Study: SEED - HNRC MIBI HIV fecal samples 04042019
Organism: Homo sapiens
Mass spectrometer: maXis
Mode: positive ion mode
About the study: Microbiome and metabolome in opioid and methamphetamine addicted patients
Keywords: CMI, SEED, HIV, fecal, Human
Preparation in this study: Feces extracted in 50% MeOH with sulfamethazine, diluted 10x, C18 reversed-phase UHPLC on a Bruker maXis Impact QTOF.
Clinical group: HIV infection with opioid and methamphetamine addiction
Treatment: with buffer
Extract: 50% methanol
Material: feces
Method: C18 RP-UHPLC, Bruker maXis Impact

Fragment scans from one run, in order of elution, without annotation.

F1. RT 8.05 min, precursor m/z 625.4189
(393.985, 2), (413.992, 2), (456.005, 2), (476.013, 2), (478.007, 5), (540.026, 12), (541.032, 2), (558.041, 4), (622.052, 100), (623.053, 25), (625.413, 14)

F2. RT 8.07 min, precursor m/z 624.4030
(456.000, 2), (476.007, 2), (478.003, 4), (540.022, 10), (558.031, 3), (622.046, 100), (624.402, 12)

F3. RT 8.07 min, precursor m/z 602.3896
(89.063, 4), (133.089, 3), (177.117, 2), (265.130, 1), (285.130, 1), (291.146, 1), (323.240, 1), (403.298, 1), (567.325, 1), (569.321, 1), (599.374, 2), (599.882, 1), (600.387, 1), (602.388, 100)

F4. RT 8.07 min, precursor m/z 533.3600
(89.062, 4), (105.072, 3), (121.067, 3), (128.957, 3), (133.091, 5), (149.136, 3), (165.099, 5), (233.196, 7), (277.220, 3), (403.246, 5), (403.279, 3), (412.310, 3), (533.360, 100)

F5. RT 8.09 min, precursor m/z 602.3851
(89.062, 2), (133.089, 3), (171.069, 1), (214.120, 1), (233.197, 1), (261.141, 1), (437.247, 1), (460.256, 1), (567.342, 1), (569.319, 1), (599.374, 1), (599.881, 1), (602.384, 100)

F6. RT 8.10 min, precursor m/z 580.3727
(89.062, 3), (133.089, 3), (213.098, 1), (371.206, 1), (401.278, 1), (403.289, 1), (460.265, 1), (461.269, 1), (519.280, 2), (577.380, 2), (578.386, 1), (580.371, 100)

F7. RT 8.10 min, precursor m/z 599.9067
(87.048, 29), (89.062, 80), (133.089, 38), (156.015, 28), (177.117, 24), (186.037, 52), (189.092, 25), (257.131, 28), (279.093, 31), (285.129, 27), (401.276, 22), (403.292, 31), (460.260, 44), (461.263, 29), (567.345, 24), (597.360, 100), (598.369, 56)

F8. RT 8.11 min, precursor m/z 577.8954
(89.062, 64), (121.069, 19), (121.099, 19), (133.089, 93), (147.086, 20), (155.072, 21), (165.094, 24), (171.069, 17), (177.113, 28), (199.101, 20), (213.096, 47), (233.200, 31), (239.110, 24), (277.224, 38), (327.169, 18), (460.260, 100), (461.265, 46)

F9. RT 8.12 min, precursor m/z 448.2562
(67.057, 2), (81.072, 2), (95.049, 5), (103.942, 2), (107.051, 3), (107.087, 3), (119.089, 2), (122.063, 2), (128.957, 2), (131.088, 2), (135.120, 4), (145.103, 3), (149.102, 2), (149.133, 3), (152.022, 3), (159.122, 2), (164.022, 5), (169.105, 2), (171.120, 2), (185.133, 2), (199.156, 2), (220.174, 2), (295.253, 2), (313.257, 8), (314.262, 7), (330.287, 100), (331.290, 25), (372.245, 2), (389.273, 8), (390.275, 2), (446.248, 3)

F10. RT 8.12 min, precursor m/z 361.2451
(81.037, 5), (81.073, 7), (95.052, 4), (135.121, 4), (361.245, 100)

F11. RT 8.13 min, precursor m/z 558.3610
(89.063, 2), (133.088, 2), (199.103, 2), (356.085, 1), (558.359, 100)

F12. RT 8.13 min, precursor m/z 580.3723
(267.136, 2), (460.262, 9), (461.259, 6), (577.388, 2), (580.371, 100)

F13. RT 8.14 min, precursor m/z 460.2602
(125.023, 3), (149.103, 2), (357.211, 2), (375.227, 3), (401.277, 29), (402.277, 3), (446.248, 3), (460.260, 100)

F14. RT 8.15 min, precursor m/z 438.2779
(67.057, 6), (81.034, 7), (81.073, 5), (103.042, 25), (119.090, 6), (121.072, 7), (121.104, 9), (145.105, 7), (165.079, 6), (171.122, 5), (195.125, 6), (197.140, 13), (198.131, 5), (244.209, 5), (277.205, 11), (278.200, 41), (283.252, 6), (294.231, 100), (295.237, 28), (296.228, 8), (301.261, 10), (320.209, 19), (321.217, 8), (332.247, 15), (333.244, 5), (336.244, 15), (337.247, 5), (344.273, 6), (360.244, 46), (361.249, 23), (362.245, 6), (378.255, 61), (379.260, 15), (420.267, 45), (421.264, 10), (438.278, 89)

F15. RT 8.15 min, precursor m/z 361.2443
(95.054, 4), (95.089, 6), (97.104, 4), (121.105, 4), (135.115, 4), (157.107, 3), (278.199, 6), (361.245, 100)

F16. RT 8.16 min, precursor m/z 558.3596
(89.063, 3), (133.087, 3), (151.078, 3), (558.357, 100)

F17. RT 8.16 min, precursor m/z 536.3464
(401.274, 3), (533.361, 4), (534.354, 3), (536.345, 100)

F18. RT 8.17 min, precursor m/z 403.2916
(137.064, 41), (138.068, 20), (177.092, 26), (199.096, 20), (293.137, 24), (400.406, 20), (403.291, 100)

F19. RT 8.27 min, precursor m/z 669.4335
(177.118, 3), (277.221, 4), (326.130, 3), (611.436, 3), (667.421, 7), (669.436, 100)

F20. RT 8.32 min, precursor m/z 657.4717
(310.292, 2), (653.910, 2), (654.429, 2), (657.470, 100)

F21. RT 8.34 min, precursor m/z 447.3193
(164.020, 4), (165.097, 7), (177.095, 3), (330.288, 4), (379.290, 3), (387.299, 8), (388.302, 6), (447.317, 100)

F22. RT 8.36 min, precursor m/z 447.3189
(165.095, 14), (447.317, 100)

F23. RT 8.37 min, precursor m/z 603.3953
(164.074, 40), (174.098, 4), (230.128, 5), (240.109, 5), (242.119, 9), (243.116, 10), (257.136, 77), (258.133, 18), (268.106, 10), (280.141, 6), (285.130, 37), (286.131, 6), (303.142, 100), (304.145, 30), (309.131, 7), (321.219, 4), (327.145, 12), (328.148, 7), (339.227, 8), (421.304, 6), (422.312, 7), (462.314, 5), (473.336, 15), (512.370, 11), (540.359, 9), (543.366, 6), (557.386, 7), (558.368, 29), (559.375, 15), (560.381, 6), (568.358, 7), (585.383, 24), (586.381, 19), (587.376, 11), (601.383, 5), (603.393, 23)

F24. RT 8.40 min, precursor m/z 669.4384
(254.219, 2), (298.245, 5), (327.234, 4), (436.265, 4), (666.403, 2), (667.422, 3), (669.435, 100)

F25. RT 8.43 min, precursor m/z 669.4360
(298.249, 2), (568.855, 2), (669.435, 100)

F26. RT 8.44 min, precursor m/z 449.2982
(128.958, 4), (327.242, 4), (332.303, 7), (449.300, 100)

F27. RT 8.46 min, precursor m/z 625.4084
(393.983, 3), (456.000, 2), (476.005, 2), (478.003, 4), (540.019, 11), (541.023, 2), (558.029, 5), (622.044, 100), (623.047, 26), (625.410, 8)

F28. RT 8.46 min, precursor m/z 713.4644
(650.378, 4), (711.444, 6), (711.533, 4), (713.463, 100)

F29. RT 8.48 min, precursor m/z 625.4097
(393.982, 2), (415.981, 2), (456.001, 2), (476.004, 3), (478.004, 5), (540.020, 12), (541.022, 3), (558.035, 4), (622.045, 100), (623.047, 28), (625.409, 7)

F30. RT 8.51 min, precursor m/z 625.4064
(393.980, 2), (413.988, 2), (476.007, 3), (478.002, 5), (540.020, 11), (558.029, 3), (622.045, 100), (623.047, 26), (625.407, 7)

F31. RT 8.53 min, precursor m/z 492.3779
(112.040, 6), (292.196, 31), (293.200, 12), (421.342, 16), (422.346, 6), (490.357, 3), (492.378, 100)

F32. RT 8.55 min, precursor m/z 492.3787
(292.196, 71), (293.200, 25), (421.340, 13), (422.352, 4), (492.379, 100)

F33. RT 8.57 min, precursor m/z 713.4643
(216.923, 3), (314.178, 5), (514.360, 7), (682.444, 4), (711.458, 10), (711.534, 11), (711.948, 10), (713.463, 100)

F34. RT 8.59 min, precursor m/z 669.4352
(638.410, 3), (667.420, 14), (667.925, 7), (669.434, 100)

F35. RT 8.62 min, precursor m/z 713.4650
(233.197, 4), (254.217, 3), (264.939, 4), (514.363, 4), (710.515, 3), (711.462, 15), (711.547, 5), (713.463, 100)

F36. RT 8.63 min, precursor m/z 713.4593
(133.090, 6), (165.095, 4), (254.215, 4), (314.176, 3), (514.361, 3), (625.410, 3), (681.446, 3), (711.463, 10), (711.544, 4), (713.462, 100)

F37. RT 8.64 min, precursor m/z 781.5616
(133.089, 3), (175.139, 2), (233.184, 3), (748.487, 2), (748.987, 3), (778.538, 3), (779.553, 2), (781.563, 100)

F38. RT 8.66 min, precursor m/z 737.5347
(82.947, 1), (89.062, 2), (133.090, 4), (221.141, 2), (514.363, 1), (642.425, 2), (735.421, 2), (737.537, 100)

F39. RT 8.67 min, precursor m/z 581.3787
(164.077, 4), (230.124, 2), (242.121, 2), (243.112, 2), (257.136, 10), (285.129, 2), (286.134, 2), (303.140, 11), (304.147, 2), (328.141, 2), (488.361, 2), (534.372, 3), (535.377, 2), (561.377, 4), (562.378, 4), (579.392, 4), (579.863, 3), (581.380, 100)

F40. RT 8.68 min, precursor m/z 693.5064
(121.066, 1), (233.191, 1), (355.267, 2), (357.289, 1), (590.885, 1), (689.960, 2), (690.444, 5), (690.944, 3), (693.508, 100)
